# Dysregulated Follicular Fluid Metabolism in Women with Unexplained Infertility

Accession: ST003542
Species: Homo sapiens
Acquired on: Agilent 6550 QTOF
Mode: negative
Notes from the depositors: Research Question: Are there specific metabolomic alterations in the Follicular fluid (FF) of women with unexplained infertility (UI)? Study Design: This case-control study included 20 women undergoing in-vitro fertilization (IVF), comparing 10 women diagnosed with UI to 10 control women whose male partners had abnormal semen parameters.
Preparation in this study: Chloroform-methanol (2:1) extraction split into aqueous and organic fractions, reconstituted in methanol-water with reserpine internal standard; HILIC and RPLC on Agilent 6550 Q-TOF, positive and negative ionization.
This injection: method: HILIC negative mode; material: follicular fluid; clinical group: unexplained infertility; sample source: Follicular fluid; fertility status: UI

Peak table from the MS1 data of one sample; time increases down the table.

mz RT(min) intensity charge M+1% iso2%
281.094 7.32 2.6e3 - - -
235.072 7.32 1.6e3 - - -
280.098 7.32 7.1e2 - - -
207.077 7.34 1.9e3 - - -
122.973 7.34 1.3e3 - - -
115.001 7.34 1.3e3 - - -
541.146 7.34 1.0e3 - - -
335.063 7.34 1.0e3 - - -
501.175 7.34 7.9e2 - - -
431.129 7.38 1.9e3 - - -
457.144 7.38 1.7e3 - - -
131.043 7.38 1.5e3 - - -
378.013 7.38 1.3e3 - - -
106.978 7.38 7.7e2 - - -
513.139 7.42 1.6e3 - - -
735.260 7.42 1.5e3 - - -
113.032 7.42 1.1e3 - - -
649.294 7.42 1.1e3 - - -
345.222 7.42 8.0e2 - - -
114.017 7.42 7.4e2 - - -
773.609 7.42 7.1e2 - - -
618.241 7.46 2.3e3 - - -
561.218 7.46 9.1e2 - - -
490.184 7.46 8.1e2 - - -
130.084 7.46 6.1e2 - - -
145.095 7.52 2.9e3 - - -
297.041 7.52 2.6e3 - - -
590.245 7.52 1.8e3 - - -
249.971 7.52 1.0e3 - - -
502.201 7.52 7.2e2 - - -
903.033 7.52 5.5e2 - - -
188.090 7.52 5.1e2 - - -
378.085 7.56 9.3e2 - - -
461.159 7.56 8.3e2 - - -
967.025 7.56 4.5e2 - - -
939.031 7.56 4.4e2 - - -
957.034 7.56 4.3e2 - - -
388.125 7.60 2.2e3 - - -
459.163 7.60 1.3e3 - - -
390.120 7.60 9.4e2 - - -
431.166 7.60 8.7e2 - - -
457.181 7.60 7.3e2 - - -
443.093 7.60 6.5e2 - - -
558.196 7.60 6.1e2 - - -
471.163 7.60 6.0e2 - - -
419.119 7.60 5.6e2 - - -
971.035 7.60 4.9e2 - - -
831.028 7.60 4.9e2 - - -
905.032 7.60 4.7e2 - - -
724.067 7.60 4.5e2 - - -
118.027 7.67 1.5e3 - - -
121.027 7.67 1.3e3 - - -
137.004 7.67 7.4e2 - - -
634.063 7.67 7.0e2 - - -
857.665 7.67 6.2e2 - - -
845.017 7.67 4.7e2 - - -
473.278 7.67 4.7e2 - - -
422.051 7.73 1.9e3 - - -
120.043 7.73 1.6e3 - - -
172.037 7.73 1.4e3 - - -
163.019 7.73 1.4e3 - - -
424.047 7.73 1.2e3 - - -
146.058 7.73 1.0e3 - - -
188.053 7.73 9.0e2 - - -
601.519 7.73 8.5e2 - - -
317.024 7.73 7.3e2 - - -
487.051 7.73 7.3e2 - - -
283.260 7.73 7.0e2 - - -
361.097 7.73 6.8e2 - - -
217.104 7.73 6.1e2 - - -
160.058 7.73 6.1e2 - - -
747.554 7.73 5.6e2 - - -
305.025 7.73 5.5e2 - - -
915.029 7.73 4.8e2 - - -
871.021 7.73 4.7e2 - - -
775.032 7.73 4.7e2 - - -
135.892 7.77 1.3e3 - - -
373.897 7.77 9.0e2 - - -
112.983 7.77 7.9e2 - - -
303.068 7.77 7.3e2 - - -
173.042 7.77 7.3e2 - - -
258.815 7.77 6.9e2 - - -
151.020 7.77 6.4e2 - - -
335.121 7.77 5.8e2 - - -
473.175 7.77 5.7e2 - - -
404.135 7.77 5.7e2 - - -
855.027 7.77 4.7e2 - - -
931.038 7.77 4.7e2 - - -
897.038 7.77 4.6e2 - - -
637.040 7.77 4.3e2 - - -
571.490 7.83 2.2e3 1 44 -
167.833 7.83 1.5e3 - - -
298.030 7.83 1.4e3 - - -
277.047 7.83 6.6e2 - - -
955.034 7.83 5.3e2 - - -
307.110 7.89 2.5e3 - - -
599.521 7.89 2.2e3 1 35 -
322.073 7.89 1.8e3 - - -
137.031 7.89 1.7e3 - - -
710.094 7.89 1.5e3 - - -
